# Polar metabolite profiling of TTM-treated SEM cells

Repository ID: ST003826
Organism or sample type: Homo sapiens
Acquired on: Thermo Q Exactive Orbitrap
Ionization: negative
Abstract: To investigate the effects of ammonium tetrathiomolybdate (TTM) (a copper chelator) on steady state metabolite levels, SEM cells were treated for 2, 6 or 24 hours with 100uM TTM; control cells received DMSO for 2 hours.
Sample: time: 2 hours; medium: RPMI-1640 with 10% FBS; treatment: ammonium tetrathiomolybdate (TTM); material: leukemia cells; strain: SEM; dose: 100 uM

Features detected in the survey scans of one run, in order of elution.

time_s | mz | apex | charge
143 | 162.894 | 3.8e5 | -
143 | 145.087 | 2.2e5 | -
145 | 172.025 | 4.8e5 | -
145 | 120.901 | 3.7e5 | -
145 | 187.061 | 2.0e5 | -
145 | 389.986 | 1.9e5 | -
146 | 242.066 | 7.4e5 | -
146 | 490.881 | 6.5e5 | -
146 | 225.076 | 6.0e5 | -
146 | 369.046 | 2.8e5 | -
146 | 149.035 | 2.4e5 | -
146 | 235.024 | 2.2e5 | -
147 | 169.014 | 1.3e6 | -
147 | 131.071 | 1.0e6 | -
147 | 151.040 | 6.6e5 | -
147 | 157.087 | 4.3e5 | -
147 | 195.066 | 3.1e5 | -
147 | 398.969 | 2.7e5 | -
147 | 325.165 | 2.3e5 | -
147 | 148.040 | 2.1e5 | -
149 | 109.040 | 5.2e5 | -
149 | 148.987 | 2.8e5 | -
149 | 435.032 | 2.1e5 | -
152 | 91.022 | 1.7e6 | -
152 | 329.051 | 7.9e5 | -
152 | 192.030 | 5.3e5 | -
152 | 174.997 | 2.0e5 | -
153 | 129.019 | 1.2e6 | -
153 | 357.046 | 2.2e5 | -
154 | 261.936 | 1.1e6 | -
154 | 192.066 | 9.7e5 | -
154 | 307.959 | 2.9e5 | -
154 | 348.977 | 2.2e5 | -
154 | 429.022 | 2.2e5 | -
155 | 240.051 | 2.3e6 | 1
155 | 150.990 | 2.1e6 | -
155 | 196.025 | 1.4e6 | -
155 | 215.019 | 1.3e6 | -
155 | 186.040 | 8.7e5 | -
155 | 126.011 | 8.2e5 | -
155 | 322.907 | 6.8e5 | -
155 | 178.984 | 5.8e5 | -
155 | 221.021 | 3.0e5 | -
155 | 378.040 | 2.9e5 | -
155 | 482.348 | 2.6e5 | -
155 | 154.947 | 2.6e5 | -
155 | 281.030 | 2.5e5 | -
155 | 508.011 | 2.5e5 | -
155 | 205.159 | 2.0e5 | -
155 | 255.014 | 1.9e5 | -
156 | 258.920 | 5.2e5 | -
156 | 364.060 | 4.9e5 | -
156 | 172.991 | 2.8e5 | -
156 | 306.966 | 2.1e5 | -
157 | 396.947 | 1.1e6 | -
157 | 151.997 | 3.9e5 | -
157 | 311.040 | 3.7e5 | -
157 | 284.023 | 3.6e5 | -
159 | 147.056 | 2.4e6 | -
159 | 223.985 | 1.9e6 | -
159 | 83.014 | 1.6e6 | -
159 | 210.040 | 1.2e6 | -
159 | 407.001 | 1.2e6 | 1
159 | 223.024 | 8.4e5 | -
159 | 219.041 | 5.5e5 | -
159 | 455.320 | 3.5e5 | -
159 | 208.061 | 2.9e5 | -
159 | 148.023 | 2.7e5 | -
160 | 207.029 | 7.0e5 | -
160 | 201.040 | 4.5e5 | -
160 | 143.071 | 4.0e5 | -
160 | 237.040 | 3.8e5 | -
160 | 272.882 | 3.3e5 | -
160 | 201.076 | 2.3e5 | -
161 | 209.009 | 3.3e6 | -
161 | 224.977 | 9.9e5 | -
161 | 239.019 | 8.2e5 | -
161 | 149.000 | 4.6e5 | -
161 | 148.989 | 2.9e5 | -
162 | 182.009 | 1.2e6 | -
162 | 454.317 | 1.0e6 | -
162 | 178.984 | 5.8e5 | -
162 | 178.985 | 5.4e5 | -
162 | 148.059 | 2.2e5 | -
162 | 162.992 | 2.0e5 | -
163 | 245.066 | 9.2e5 | -
163 | 122.002 | 8.9e5 | -
163 | 225.003 | 3.9e5 | -
163 | 742.953 | 2.4e5 | -
163 | 268.046 | 2.0e5 | -
164 | 147.020 | 3.0e6 | -
164 | 194.045 | 2.0e6 | 1
164 | 241.035 | 1.8e6 | -
164 | 261.061 | 8.7e5 | -
164 | 226.072 | 8.6e5 | -
164 | 327.035 | 6.2e5 | -
164 | 418.034 | 3.6e5 | -
164 | 271.065 | 3.1e5 | -
164 | 185.009 | 2.9e5 | -
164 | 159.030 | 2.8e5 | -
164 | 224.986 | 2.5e5 | -
164 | 179.002 | 2.5e5 | -
164 | 135.045 | 2.3e5 | -
165 | 106.041 | 1.0e6 | -
165 | 105.019 | 7.5e5 | -
165 | 83.025 | 6.7e5 | -
165 | 190.054 | 2.5e5 | -
165 | 242.030 | 2.0e5 | -
167 | 211.024 | 8.5e5 | -
167 | 468.952 | 7.0e5 | -
167 | 156.002 | 2.2e5 | -
168 | 270.061 | 2.2e6 | -
168 | 161.989 | 2.2e6 | -
168 | 220.018 | 2.2e6 | -
168 | 225.040 | 8.8e5 | -
168 | 350.045 | 6.0e5 | -
168 | 397.947 | 4.7e5 | -
168 | 415.006 | 3.7e5 | -
168 | 449.969 | 3.5e5 | -
168 | 213.004 | 3.2e5 | -
168 | 149.993 | 3.2e5 | -
168 | 280.046 | 3.1e5 | -
168 | 206.009 | 2.3e5 | -
169 | 254.066 | 1.2e6 | -
169 | 255.050 | 1.2e6 | 1
169 | 210.077 | 5.1e5 | -
169 | 236.056 | 2.8e5 | -
169 | 327.072 | 2.1e5 | -
170 | 149.997 | 3.4e6 | -
170 | 182.045 | 3.2e6 | 1
170 | 136.994 | 1.9e6 | -
170 | 313.056 | 9.9e5 | -
170 | 157.014 | 8.4e5 | -
170 | 212.056 | 8.0e5 | -
170 | 426.285 | 7.2e5 | -
170 | 389.008 | 6.0e5 | -
170 | 238.035 | 5.8e5 | -
170 | 359.001 | 5.7e5 | -
170 | 582.990 | 3.5e5 | -
170 | 138.056 | 3.2e5 | -
170 | 178.014 | 3.2e5 | -
170 | 295.045 | 2.7e5 | -
170 | 181.025 | 2.4e5 | -
170 | 156.052 | 2.3e5 | -
170 | 322.050 | 2.3e5 | -
170 | 355.067 | 2.1e5 | -
171 | 165.019 | 2.7e6 | -
171 | 154.998 | 2.5e6 | -
171 | 189.040 | 1.7e6 | 1
171 | 199.024 | 1.6e6 | 1
171 | 229.035 | 1.3e6 | 1
171 | 453.024 | 8.6e5 | -
171 | 136.040 | 8.5e5 | -
171 | 111.008 | 6.1e5 | -
171 | 126.019 | 4.7e5 | -
171 | 328.013 | 4.2e5 | -
171 | 266.066 | 3.1e5 | -
171 | 325.056 | 2.3e5 | -
171 | 291.072 | 2.1e5 | -
171 | 120.045 | 1.9e5 | -
172 | 82.030 | 5.6e5 | -
172 | 265.046 | 3.3e5 | -
172 | 254.030 | 2.7e5 | -
172 | 264.051 | 2.4e5 | -
174 | 141.019 | 8.3e5 | -
174 | 154.051 | 8.2e5 | -
174 | 181.014 | 4.3e5 | -
174 | 229.071 | 2.6e5 | -
174 | 197.012 | 2.5e5 | -
174 | 150.019 | 2.5e5 | -
174 | 266.030 | 2.1e5 | -
175 | 178.051 | 1.0e6 | -
175 | 353.049 | 8.2e5 | 1
175 | 310.002 | 4.8e5 | -
175 | 108.045 | 4.4e5 | -
175 | 98.025 | 4.3e5 | -
175 | 122.995 | 4.3e5 | -
175 | 267.050 | 4.0e5 | -
175 | 250.035 | 2.3e5 | -
175 | 186.113 | 2.2e5 | -
175 | 454.027 | 2.1e5 | -
176 | 226.035 | 1.5e6 | 1
176 | 198.040 | 1.0e6 | -
176 | 128.035 | 6.3e5 | -
176 | 127.040 | 6.2e5 | -
176 | 224.020 | 6.1e5 | -
176 | 253.035 | 5.6e5 | -
176 | 269.066 | 3.6e5 | -
176 | 123.045 | 3.0e5 | -
176 | 347.098 | 2.9e5 | -
176 | 341.051 | 2.7e5 | -
176 | 209.056 | 2.3e5 | -
176 | 134.061 | 2.2e5 | -
176 | 251.019 | 1.9e5 | -
176 | 280.082 | 1.9e5 | -
176 | 272.041 | 1.9e5 | -
177 | 222.040 | 8.7e5 | -
177 | 297.061 | 5.3e5 | -
177 | 181.050 | 4.8e5 | -
177 | 343.067 | 3.8e5 | -
177 | 227.056 | 3.3e5 | -
177 | 331.066 | 3.2e5 | -
177 | 257.066 | 3.1e5 | -
177 | 179.035 | 2.9e5 | -
177 | 149.993 | 2.8e5 | -
177 | 206.046 | 2.8e5 | -
177 | 166.022 | 2.6e5 | -
177 | 552.000 | 2.3e5 | -
178 | 139.040 | 9.4e5 | -
178 | 137.024 | 9.0e5 | -
178 | 173.045 | 2.8e5 | -
179 | 287.040 | 1.4e6 | -
179 | 202.035 | 7.6e5 | -
179 | 85.029 | 3.9e5 | -
179 | 252.051 | 3.9e5 | -
179 | 458.874 | 3.9e5 | -
179 | 312.072 | 2.7e5 | -
181 | 213.040 | 1.2e6 | -
181 | 196.061 | 1.1e6 | 1
181 | 259.045 | 1.0e6 | -
181 | 462.898 | 7.4e5 | -
181 | 414.919 | 6.5e5 | -
181 | 359.062 | 5.6e5 | -
181 | 480.890 | 5.3e5 | -
181 | 317.051 | 4.7e5 | -
181 | 315.072 | 4.3e5 | -
181 | 149.000 | 3.5e5 | -
181 | 269.030 | 3.3e5 | -
181 | 284.077 | 3.1e5 | -
181 | 261.980 | 2.0e5 | -
182 | 273.061 | 6.3e5 | -
182 | 139.051 | 6.0e5 | -
182 | 234.061 | 5.9e5 | -
182 | 283.045 | 5.6e5 | -
182 | 289.056 | 4.3e5 | -
182 | 345.046 | 3.6e5 | -
182 | 187.061 | 3.5e5 | -
182 | 287.077 | 3.1e5 | -
182 | 393.988 | 3.1e5 | -
182 | 265.035 | 2.8e5 | -
182 | 345.082 | 2.2e5 | -
183 | 151.963 | 1.2e6 | -
183 | 168.966 | 7.2e5 | -
183 | 185.045 | 6.9e5 | -
183 | 285.061 | 5.7e5 | -
183 | 469.055 | 4.4e5 | -
183 | 211.061 | 4.0e5 | -
183 | 258.061 | 3.8e5 | -
183 | 178.998 | 3.6e5 | -
183 | 177.996 | 3.4e5 | -
183 | 233.066 | 2.8e5 | -
183 | 296.077 | 2.3e5 | -
183 | 180.066 | 1.9e5 | -
184 | 142.051 | 6.5e5 | -
184 | 166.998 | 2.5e5 | -
185 | 183.029 | 1.5e6 | -
185 | 124.040 | 1.0e6 | -
185 | 282.061 | 4.9e5 | -
185 | 363.108 | 4.5e5 | -
185 | 171.066 | 4.0e5 | -
186 | 152.971 | 2.1e6 | 1
186 | 319.969 | 8.1e5 | -
186 | 158.045 | 4.0e5 | -
186 | 366.969 | 3.6e5 | -
186 | 133.994 | 3.3e5 | -
186 | 551.017 | 3.2e5 | -
186 | 223.979 | 2.4e5 | -
186 | 151.993 | 2.0e5 | -
187 | 271.045 | 6.9e5 | -
187 | 247.045 | 4.8e5 | -
187 | 412.955 | 4.6e5 | -
187 | 143.035 | 4.3e5 | -
187 | 245.030 | 3.7e5 | -
187 | 153.019 | 2.7e5 | -
189 | 392.985 | 1.8e6 | -
189 | 231.050 | 1.2e6 | -
189 | 171.029 | 1.1e6 | -
189 | 243.050 | 1.0e6 | -
189 | 228.051 | 9.9e5 | -
189 | 167.993 | 7.5e5 | -
189 | 274.983 | 4.4e5 | -
189 | 400.948 | 3.9e5 | -
189 | 161.009 | 3.6e5 | -
189 | 99.045 | 3.4e5 | -
189 | 157.050 | 2.7e5 | -
189 | 145.050 | 2.2e5 | -
189 | 394.980 | 2.1e5 | -
190 | 275.040 | 3.0e6 | -
190 | 124.991 | 2.6e6 | -
190 | 135.056 | 2.0e6 | -
190 | 168.030 | 1.9e6 | -
190 | 114.968 | 1.7e6 | -
190 | 413.029 | 6.7e5 | -
190 | 170.009 | 5.5e5 | -
190 | 301.056 | 4.4e5 | -
190 | 317.087 | 4.3e5 | -
190 | 139.023 | 3.5e5 | -
190 | 96.009 | 3.4e5 | -
190 | 303.072 | 2.8e5 | -
190 | 264.072 | 2.6e5 | -
190 | 115.003 | 2.6e5 | -
190 | 322.980 | 2.0e5 | -
191 | 216.933 | 5.6e5 | -
191 | 167.035 | 5.3e5 | -
191 | 165.996 | 5.0e5 | -
191 | 159.066 | 3.9e5 | -
191 | 197.045 | 3.6e5 | -
191 | 235.121 | 2.7e5 | -
192 | 109.040 | 7.1e5 | -
192 | 184.952 | 6.8e5 | -
192 | 251.019 | 4.6e5 | -
192 | 427.288 | 3.7e5 | -
192 | 73.029 | 3.0e5 | -
192 | 908.835 | 2.6e5 | -
192 | 319.066 | 2.3e5 | -
193 | 150.990 | 1.7e6 | -
193 | 380.055 | 1.6e6 | -
193 | 195.003 | 1.5e6 | -
193 | 448.918 | 1.4e6 | -
193 | 411.963 | 1.1e6 | -
193 | 877.868 | 9.6e5 | -
193 | 113.024 | 7.3e5 | -
193 | 221.009 | 5.6e5 | -
193 | 217.035 | 5.0e5 | -
193 | 552.934 | 4.6e5 | -
193 | 311.168 | 2.2e5 | -
194 | 153.067 | 2.0e6 | -
194 | 147.030 | 1.8e6 | -
194 | 135.030 | 7.5e5 | -
194 | 152.981 | 6.4e5 | -
194 | 99.009 | 3.8e5 | -
196 | 121.040 | 2.2e6 | -
196 | 260.922 | 9.4e5 | -
196 | 151.005 | 7.0e5 | -
196 | 165.030 | 4.7e5 | -
196 | 111.045 | 3.0e5 | -
197 | 209.009 | 3.0e6 | -
197 | 181.061 | 2.6e5 | -
198 | 123.056 | 2.3e6 | -
198 | 876.866 | 1.9e6 | -
198 | 141.955 | 1.2e6 | -
198 | 526.860 | 1.1e6 | -
198 | 878.863 | 8.0e5 | -
198 | 886.855 | 7.5e5 | -
198 | 165.992 | 7.2e5 | -
198 | 172.953 | 5.7e5 | -
198 | 187.024 | 5.4e5 | -
198 | 143.958 | 4.7e5 | -
198 | 284.267 | 3.9e5 | -
198 | 188.952 | 3.4e5 | -
198 | 195.077 | 3.4e5 | -
198 | 608.888 | 2.9e5 | -
199 | 166.051 | 1.4e6 | -
199 | 327.028 | 5.9e5 | -
199 | 84.975 | 5.6e5 | -
199 | 203.056 | 4.6e5 | -
199 | 82.983 | 2.9e5 | -
200 | 230.961 | 8.4e5 | -
200 | 427.170 | 6.4e5 | -
200 | 426.872 | 5.2e5 | -
200 | 167.958 | 4.8e5 | -
201 | 187.948 | 6.9e5 | -
201 | 181.991 | 6.8e5 | -
201 | 215.056 | 4.4e5 | -
202 | 156.966 | 1.9e6 | -
202 | 185.960 | 1.9e6 | -
202 | 113.960 | 1.4e6 | -
202 | 106.736 | 1.4e6 | -
202 | 127.976 | 7.5e5 | -
202 | 116.964 | 4.1e5 | -
204 | 153.006 | 3.2e6 | -
204 | 187.960 | 1.1e6 | -
204 | 231.954 | 8.4e5 | -
204 | 426.702 | 6.8e5 | -
204 | 184.968 | 5.5e5 | -
204 | 71.014 | 5.5e5 | -
205 | 200.955 | 1.6e6 | -
205 | 295.963 | 9.6e5 | -
205 | 308.959 | 7.3e5 | -
206 | 844.894 | 1.3e6 | -
206 | 430.939 | 1.3e6 | -
206 | 185.009 | 7.2e5 | -
206 | 139.981 | 7.0e5 | -
207 | 384.942 | 1.9e6 | -
207 | 141.955 | 1.8e6 | -
207 | 108.975 | 1.3e6 | -
207 | 140.989 | 5.4e5 | -
208 | 261.958 | 3.0e6 | -
208 | 135.945 | 1.5e6 | -
208 | 92.014 | 1.2e6 | -
208 | 213.962 | 1.1e6 | -
208 | 293.952 | 7.4e5 | -
209 | 520.962 | 3.5e6 | -
209 | 184.061 | 2.4e6 | -
209 | 175.024 | 1.1e6 | -
209 | 137.035 | 9.3e5 | -
210 | 618.955 | 2.7e6 | -
210 | 144.959 | 1.2e6 | -
210 | 109.987 | 1.1e6 | -
210 | 139.963 | 1.0e6 | -
